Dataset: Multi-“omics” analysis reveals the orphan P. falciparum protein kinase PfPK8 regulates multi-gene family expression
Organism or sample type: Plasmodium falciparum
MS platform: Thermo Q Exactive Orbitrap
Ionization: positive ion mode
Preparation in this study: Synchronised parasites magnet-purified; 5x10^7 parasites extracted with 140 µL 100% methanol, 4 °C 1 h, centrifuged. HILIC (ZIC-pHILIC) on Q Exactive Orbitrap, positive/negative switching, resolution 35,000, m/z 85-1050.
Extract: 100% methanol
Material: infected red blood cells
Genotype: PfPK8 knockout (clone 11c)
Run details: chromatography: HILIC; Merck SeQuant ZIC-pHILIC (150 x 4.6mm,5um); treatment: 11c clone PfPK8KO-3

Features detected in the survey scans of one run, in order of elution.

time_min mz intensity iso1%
10.14 413.289 6.2e5 -
10.14 339.252 4.6e5 -
10.14 1191.996 4.0e5 -
10.14 299.713 3.8e5 -
10.14 104.070 3.7e5 -
10.14 216.159 3.0e5 -
10.15 138.043 9.4e5 -
10.15 271.319 7.9e5 -
10.15 348.257 4.7e5 -
10.15 964.390 4.4e5 76
10.15 406.354 3.0e5 -
10.15 234.134 1.6e5 -
10.17 977.382 6.8e5 25
10.17 845.342 6.1e5 -
10.17 137.050 5.2e5 -
10.17 179.107 5.1e5 -
10.17 111.044 3.0e5 -
10.18 753.258 7.7e5 -
10.18 299.220 3.8e5 -
10.18 331.756 3.2e5 -
10.18 358.234 1.4e5 -
10.18 138.054 1.3e5 -
10.18 137.089 1.1e5 -
10.20 137.060 5.5e5 -
10.20 188.111 3.7e5 -
10.20 229.155 3.6e5 -
10.20 119.035 1.8e5 -
10.20 194.118 1.7e5 -
10.20 137.028 1.7e5 -
10.20 200.201 1.5e5 -
10.22 477.262 1.0e6 -
10.22 549.748 7.0e5 46
10.22 340.216 4.9e5 -
10.23 845.842 3.5e5 -
10.23 413.789 3.3e5 -
10.23 116.071 3.1e5 -
10.26 239.013 9.2e5 -
10.26 406.182 7.3e5 -
10.26 718.535 3.6e5 -
10.26 221.096 3.5e5 -
